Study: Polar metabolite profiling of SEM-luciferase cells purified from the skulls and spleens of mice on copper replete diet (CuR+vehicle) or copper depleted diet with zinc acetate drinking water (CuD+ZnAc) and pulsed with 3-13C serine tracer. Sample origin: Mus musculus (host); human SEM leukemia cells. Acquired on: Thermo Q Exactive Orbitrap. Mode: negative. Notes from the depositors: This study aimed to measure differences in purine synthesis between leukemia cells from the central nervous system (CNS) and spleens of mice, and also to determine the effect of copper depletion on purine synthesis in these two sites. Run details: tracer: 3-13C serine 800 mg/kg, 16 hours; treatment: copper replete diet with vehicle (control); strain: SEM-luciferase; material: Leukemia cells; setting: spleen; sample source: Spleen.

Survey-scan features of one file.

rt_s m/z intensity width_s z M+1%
762 117.020 1.9e6 143 - -
762 337.042 1.8e6 15 1 12
762 112.988 8.8e5 61 - -
762 321.047 3.7e5 19 - -
762 124.041 2.4e5 20 - -
764 361.043 6.7e5 16 - -
764 327.858 1.6e5 27 - -
764 380.987 1.4e5 42 - -
764 199.025 1.2e5 46 - -
764 269.993 1.1e5 12 - -
765 388.946 3.2e5 30 - -
765 329.856 1.5e5 19 - -
765 195.030 1.3e5 67 - -
766 229.959 3.4e6 25 - -
766 235.046 1.2e5 39 - -
767 185.969 5.5e5 41 - -
767 231.955 3.4e5 20 - -
767 204.034 2.9e5 12 - -
767 451.074 2.7e5 33 - -
767 515.090 1.8e5 28 - -
767 387.058 1.4e5 20 - -
767 198.015 1.2e5 37 - -
767 141.997 1.1e5 35 - -
768 579.030 2.4e6 12 1 18
768 248.024 4.2e5 13 - -
768 138.968 3.1e5 21 - -
768 601.011 1.5e5 12 - -
769 402.997 3.2e5 15 - -
769 641.930 1.8e5 18 - -
769 289.011 1.6e5 12 - -
769 157.051 1.1e5 28 - -
769 207.024 1.0e5 45 - -
771 111.009 2.8e6 19 - -
771 230.963 3.0e5 23 - -
771 200.009 2.9e5 56 - -
771 154.003 1.5e5 29 - -
771 293.998 1.3e5 33 - -
772 442.019 1.3e6 15 1 15
772 272.472 6.4e5 11 2 25
772 565.937 5.8e5 15 1 28
772 463.988 5.3e5 16 1 26
772 231.052 2.7e5 23 - -
772 185.010 2.0e5 43 - -
772 532.969 1.8e5 12 - -
772 289.462 1.4e5 11 - -
772 175.016 1.4e5 9 - -
772 144.976 1.1e5 97 - -
773 362.052 6.2e5 15 - -
773 391.034 4.3e5 39 - -
773 208.977 1.5e5 11 - -
773 449.059 1.0e5 19 - -
774 305.063 2.9e5 13 - -
774 382.024 1.6e5 44 - -
774 375.039 1.4e5 39 - -
774 345.059 1.3e5 12 - -
774 124.008 1.3e5 36 - -
774 544.455 1.2e5 9 - -
774 223.025 1.0e5 19 - -
774 193.062 1.0e5 49 - -
775 166.999 1.2e5 23 - -
776 313.005 5.6e5 71 - -
776 349.043 5.5e5 26 - -
776 187.966 5.2e5 19 - -
776 231.015 2.6e5 21 - -
776 285.026 2.6e5 25 - -
776 143.976 2.5e5 19 - -
776 313.998 1.6e5 8 - -
778 245.031 1.6e6 15 1 9
778 219.015 3.2e5 19 - -
778 241.036 1.2e5 36 - -
778 198.017 1.1e5 6 - -
778 156.996 1.1e5 9 - -
779 303.037 5.4e5 21 - -
779 533.079 2.0e5 27 - -
779 369.009 1.4e5 7 - -
779 143.035 1.4e5 120 - -
779 127.040 1.0e5 41 - -
780 139.004 2.4e5 77 - -
783 203.020 1.8e5 14 - -
783 301.021 1.4e5 38 - -
783 210.987 1.2e5 14 - -
783 407.029 1.2e5 15 - -
783 313.879 1.1e5 34 - -
785 226.030 4.0e5 12 - -
785 215.998 3.2e5 19 - -
785 312.009 1.5e5 39 - -
785 125.007 1.4e5 51 - -
785 249.026 1.1e5 19 - -
786 295.886 7.2e5 76 - -
786 100.004 1.5e5 160 - -
787 101.025 3.0e6 171 - -
787 111.009 2.7e6 23 - -
787 142.999 1.3e6 36 1 7
787 453.068 4.5e5 13 1 17
787 124.988 4.1e5 15 - -
787 397.965 2.8e5 78 - -
787 175.017 2.3e5 42 - -
787 125.900 2.0e5 26 - -
787 175.033 1.9e5 23 - -
787 311.881 1.3e5 75 - -
787 247.046 1.1e5 16 - -
787 139.023 1.1e5 73 - -
787 225.041 1.1e5 35 - -
788 166.023 1.0e5 41 - -
789 290.968 1.0e5 13 - -
790 175.034 2.2e5 6 - -
790 122.968 1.2e5 41 - -
790 370.040 1.2e5 12 - -
790 215.057 1.0e5 106 - -
793 238.021 1.5e5 28 - -
793 591.085 1.1e5 18 - -
794 367.053 6.5e5 47 1 16
794 292.979 1.6e5 18 - -
794 373.023 1.1e5 14 - -
794 250.948 1.1e5 28 - -
794 151.052 1.1e5 14 - -
795 145.015 2.3e6 145 - -
795 297.884 5.1e5 40 - -
795 139.052 1.2e5 35 - -
795 127.898 1.1e5 36 - -
796 365.038 1.8e5 21 - -
798 175.019 2.0e5 15 - -
798 173.958 1.0e5 32 - -
799 115.004 1.7e6 112 1 5
799 125.900 2.4e5 25 - -
799 370.957 1.7e5 16 - -
799 153.991 1.5e5 49 - -
799 299.881 1.4e5 29 - -
800 254.016 6.2e5 33 - -
800 146.018 1.9e5 56 - -
800 146.025 1.2e5 70 - -
800 235.954 1.2e5 16 - -
800 170.046 1.1e5 48 - -
801 319.032 2.9e5 39 - -
801 231.948 2.1e5 22 - -
802 133.015 1.3e6 91 - -
802 162.961 1.1e5 31 - -
803 138.020 1.2e6 109 - -
803 175.033 1.8e5 9 - -
803 236.005 1.6e5 32 - -
803 94.983 1.5e5 9 - -
803 217.072 1.0e5 33 - -
805 546.977 1.8e5 22 - -
805 194.906 1.3e5 27 - -
806 226.997 5.1e5 31 - -
807 228.994 1.8e5 32 - -
808 390.983 1.8e5 37 - -
808 297.244 1.2e5 36 - -
809 281.249 1.8e5 165 - -
810 435.080 5.0e5 49 1 19
810 419.048 4.5e5 19 - -
810 373.043 3.1e5 15 - -
810 396.972 1.7e5 14 - -
810 215.020 1.2e5 64 - -
812 337.042 8.1e5 13 1 15
812 257.031 4.1e5 22 - -
812 479.070 2.7e5 30 - -
812 516.949 2.0e5 26 - -
812 433.064 1.4e5 44 - -
812 323.147 1.1e5 22 - -
812 265.021 1.1e5 16 - -
813 398.019 2.5e5 22 - -
813 261.062 1.4e5 47 - -
813 162.020 1.0e5 16 - -
814 111.009 2.8e6 32 - -
814 80.965 1.5e6 77 - -
814 663.118 9.5e5 12 1 29
814 284.042 6.6e5 14 1 15
814 196.062 5.2e5 15 - -
814 137.533 3.2e5 15 - -
814 209.010 1.9e5 19 - -
814 258.063 1.9e5 19 - -
814 238.977 1.7e5 134 - -
814 178.999 1.7e5 15 - -
814 198.041 1.5e5 14 - -
814 504.081 1.3e5 8 - -
814 268.047 1.0e5 22 - -
815 110.025 3.1e6 16 - -
815 146.046 1.6e6 17 - -
815 418.031 8.5e5 13 1 16
815 715.947 3.7e5 19 1 49
815 358.020 3.0e5 13 - -
815 685.102 2.7e5 15 - -
815 328.049 1.6e5 12 - -
815 205.036 1.5e5 65 - -
815 233.031 1.3e5 67 - -
815 570.999 1.1e5 12 - -
816 342.045 3.0e6 16 1 13
816 172.062 1.2e6 13 1 9
816 275.041 9.4e5 19 1 19
816 502.015 3.0e5 13 - -
816 419.989 1.3e5 8 - -
817 128.528 7.3e5 12 - -
817 424.037 6.4e5 13 1 21
817 641.136 6.1e5 9 1 38
817 227.020 4.4e5 16 - -
817 213.065 2.5e5 8 - -
817 423.041 1.9e5 15 - -
817 533.079 1.8e5 17 - -
817 80.017 1.6e5 12 - -
